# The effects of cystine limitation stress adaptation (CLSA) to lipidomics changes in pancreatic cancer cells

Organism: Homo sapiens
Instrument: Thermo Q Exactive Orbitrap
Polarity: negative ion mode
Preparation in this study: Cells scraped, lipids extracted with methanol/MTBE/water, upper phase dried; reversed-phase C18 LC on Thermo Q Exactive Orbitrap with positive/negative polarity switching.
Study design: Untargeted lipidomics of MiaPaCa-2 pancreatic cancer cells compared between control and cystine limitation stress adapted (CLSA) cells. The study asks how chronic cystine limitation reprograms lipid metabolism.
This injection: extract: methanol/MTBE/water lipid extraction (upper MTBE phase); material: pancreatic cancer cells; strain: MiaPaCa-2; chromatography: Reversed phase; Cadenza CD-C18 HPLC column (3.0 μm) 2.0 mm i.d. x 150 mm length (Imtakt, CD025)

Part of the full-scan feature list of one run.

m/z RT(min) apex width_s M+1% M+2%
158.9763 1.18 8.4e5 9 - -
144.9244 1.18 6.8e5 9 - -
144.9244 1.68 7.1e5 18 - -
158.9764 1.71 1.1e6 13 - -
296.8906 1.84 7.1e6 9 - -
228.9032 1.84 4.4e6 9 - -
366.8752 1.84 3.7e6 9 - -
230.9003 1.84 3.0e6 9 - -
286.8617 1.84 2.8e6 9 - -
288.8588 1.84 2.7e6 9 - -
434.8626 1.84 2.7e6 9 - -
354.8494 1.84 2.4e6 9 - -
356.8465 1.84 2.4e6 9 - -
422.8372 1.84 2.2e6 9 - -
424.8340 1.84 1.6e6 9 - -
482.7926 1.84 1.4e6 9 - -
220.8716 1.84 1.3e6 9 - -
218.8745 1.84 1.3e6 9 - -
278.8299 1.84 1.3e6 9 - -
172.9419 1.84 1.2e6 9 - -
414.8053 1.84 1.1e6 9 - -
197.9638 1.84 1.1e6 14 - -
346.8175 1.84 9.5e5 9 - -
152.8847 1.84 8.9e5 9 - -
266.8039 1.84 6.9e5 14 - -
248.9607 1.88 3.7e7 9 3 -
316.9483 1.88 2.8e7 9 - -
180.9739 1.88 2.0e7 9 4 -
306.9194 1.88 1.8e7 9 - -
384.9359 1.88 1.6e7 9 - -
238.9321 1.88 1.4e7 9 - -
374.9071 1.88 1.2e7 9 - -
442.8946 1.88 9.2e6 9 - -
452.9234 1.88 8.8e6 9 - -
308.9165 1.88 5.7e6 9 - -
364.8782 1.88 5.1e6 9 - -
240.9292 1.88 5.0e6 9 - -
432.8658 1.88 4.3e6 9 - -
298.8877 1.88 4.0e6 9 - -
170.9451 1.88 3.7e6 9 - -
500.8530 1.88 2.9e6 9 - -
490.8246 1.88 1.8e6 9 - -
225.0622 1.88 1.7e6 16 - -
333.9386 1.88 1.3e6 9 - -
358.0833 1.88 1.3e6 12 - -
332.9224 1.88 9.5e5 16 - -
265.9506 1.88 9.5e5 9 - -
264.9345 1.88 9.5e5 16 - -
342.0884 1.88 8.9e5 16 - -
168.0674 1.88 7.3e5 12 - -
157.0127 1.88 7.2e5 9 - -
276.8328 1.88 6.5e5 9 - -
248.0403 1.88 6.2e5 12 - -
215.0335 1.88 6.2e5 16 - -
144.0465 1.93 8.6e5 19 - -
164.0727 1.93 7.7e5 12 - -
145.0629 1.93 7.6e5 16 - -
146.9670 1.99 1.1e6 20 - -
146.0469 1.99 8.7e5 22 - -
145.0880 2.04 3.8e6 13 8 -
159.1036 2.04 2.3e6 15 8 -
249.0230 2.04 1.8e6 16 - -
241.1450 2.04 1.3e6 16 9 -
189.1140 2.04 1.3e6 13 - -
158.9794 2.04 1.2e6 37 - -
185.0827 2.04 9.2e5 22 - -
171.1036 2.04 7.6e5 15 - -
251.0962 2.04 6.6e5 13 - -
219.0311 2.04 6.3e5 13 - -
197.8086 2.10 1.5e7 12 - -
195.8116 2.10 1.2e7 9 - -
199.8057 2.10 7.4e6 9 - -
201.8028 2.10 1.8e6 9 - -
207.8373 2.10 9.0e5 15 - -
162.8400 2.10 8.5e5 12 - -
205.8402 2.10 8.1e5 15 - -
160.8428 2.10 7.8e5 15 - -
447.1667 2.10 7.5e5 15 - -
289.1660 2.10 6.5e5 15 - -
420.2511 2.15 6.4e6 15 24 -
173.1190 2.15 2.7e6 19 10 -
187.1347 2.15 2.2e6 15 8 -
253.1448 2.15 1.4e6 15 13 -
255.8224 2.15 1.3e6 12 - -
257.8194 2.15 1.2e6 12 - -
410.2222 2.15 8.5e5 15 - -
374.2453 2.15 7.2e5 15 - -
158.9763 2.19 1.2e6 12 14 -
214.0516 2.19 9.4e5 12 - -
287.1866 2.19 8.3e5 15 - -
375.0530 2.19 7.9e5 12 - -
239.1292 2.30 1.2e6 13 11 -
431.1845 2.35 4.1e6 13 25 -
421.1558 2.35 1.4e6 13 - -
448.1746 2.35 6.6e5 15 - -
194.0828 2.41 1.2e6 14 - -
390.2403 2.41 8.5e5 14 19 -
145.0879 2.46 1.4e6 14 - -
273.1707 2.49 2.0e6 14 19 -
388.1559 2.49 9.9e5 14 26 -
154.9751 2.53 6.6e5 30 - -
394.2968 2.56 1.2e7 15 25 3
265.1479 2.67 9.1e5 16 17 -
358.9768 2.80 1.2e6 13 13 96
271.2279 2.84 6.5e5 29 18 -
158.9763 2.89 1.5e6 15 - -
144.9244 2.89 6.9e5 15 - -
158.9763 3.20 1.6e6 25 - -
250.1451 3.20 6.5e5 15 16 -
524.2783 3.33 4.8e6 20 31 5
588.3319 3.33 8.0e5 22 28 -
422.3282 3.37 4.5e6 17 27 5
424.2475 3.37 9.5e5 15 26 -
144.9244 3.37 7.5e5 25 - -
450.2631 3.48 1.1e6 17 22 -
154.9751 3.48 7.5e5 58 - -
500.2785 3.52 8.0e6 23 28 5
243.1967 3.56 6.0e6 14 15 2
526.2941 3.56 2.8e6 24 29 5
231.9320 3.79 1.3e6 11 - -
190.9292 3.79 7.1e5 11 - -
264.1605 3.85 2.3e6 32 17 -
231.9320 4.05 1.8e6 12 - -
344.0937 4.18 8.1e5 14 - -
540.3306 4.37 9.0e5 16 - -
464.2787 4.45 4.3e6 17 24 4
158.9763 4.45 2.3e6 27 - -
144.9244 4.45 9.7e5 15 - -
154.9751 4.58 9.8e5 65 - -
681.3004 4.60 7.0e6 20 35 -
235.9264 4.60 2.6e6 10 - -
528.3095 4.60 1.8e6 17 30 7
566.3477 4.60 1.6e6 17 32 6
174.9568 4.60 1.2e6 526 - -
452.2788 4.60 1.1e6 13 17 -
447.2758 4.60 1.0e6 19 28 -
249.9782 4.60 9.2e5 10 - -
269.2122 4.60 8.3e5 14 17 -
540.3305 4.77 4.9e6 15 26 6
448.2474 4.77 1.1e6 18 - -
373.2600 4.86 1.1e6 18 19 -
158.9763 4.90 2.7e6 18 4 -
144.9243 4.90 8.8e5 18 - -
409.3441 4.90 8.0e5 18 27 -
566.3478 4.94 2.0e6 17 32 7
423.2757 4.99 1.8e6 20 27 2
452.2787 5.07 5.1e6 17 22 4
158.9763 5.19 2.7e6 23 - -
478.2943 5.19 2.0e6 20 29 5
449.2914 5.19 6.6e5 18 28 -
399.2758 5.35 8.7e5 16 23 -
524.3358 5.43 8.2e5 15 30 -
271.2279 5.46 6.2e5 20 23 -
235.9264 5.68 5.9e6 9 - -
231.9319 5.68 4.9e6 9 - -
249.9782 5.68 2.1e6 9 - -
154.9751 5.68 1.7e6 9 - -
190.9291 5.68 1.5e6 9 - -
207.9317 5.68 1.2e6 9 - -
526.3514 5.83 2.1e6 16 27 4
436.2839 5.92 1.2e6 18 26 -
438.2995 6.22 2.1e6 19 25 4
271.2279 6.22 6.4e5 21 18 -
158.9763 6.51 2.3e6 42 - -
372.1250 6.51 7.6e5 17 22 -
492.3099 7.00 1.1e6 19 29 -
235.9264 7.27 2.0e6 9 - -
231.9319 7.27 1.3e6 9 - -
249.9782 7.27 8.2e5 9 - -
154.9751 7.27 7.7e5 59 - -
365.2468 7.38 6.7e5 19 19 27
375.2756 7.45 3.3e6 16 22 3
391.2625 7.72 7.9e5 21 - -
418.2815 7.72 6.3e5 21 29 -
401.2913 7.77 6.1e6 21 25 4
144.9243 7.77 8.6e5 11 - -
568.3634 7.87 1.2e6 19 32 7
375.2757 8.01 7.6e5 17 23 -
158.9763 8.15 3.3e6 10 4 3
144.9244 8.15 7.2e5 19 - -
313.2387 8.19 8.1e5 23 22 -
480.3099 8.36 2.0e6 18 26 5
231.9320 8.44 8.7e5 22 - -
552.3669 9.13 7.6e5 21 28 -
929.3639 9.48 8.4e5 22 64 19
464.3151 9.86 1.3e6 16 27 -
231.9319 10.27 3.0e6 10 - -
235.9264 10.27 1.1e6 17 - -
466.3307 10.27 7.7e5 19 25 -
158.9763 10.50 1.3e6 34 - -
201.0775 10.57 7.4e5 466 - -
255.2331 10.63 4.8e6 15 18 -
173.0462 10.63 2.6e6 17 8 -
301.2387 10.63 2.5e6 15 17 -
145.0518 10.63 1.5e6 15 - -
273.0980 10.63 1.3e6 23 15 -
317.1245 10.63 1.2e6 32 - -
511.4733 10.63 9.9e5 12 - -
435.1878 10.63 9.0e5 17 - -
231.0877 10.63 8.3e5 20 8 -
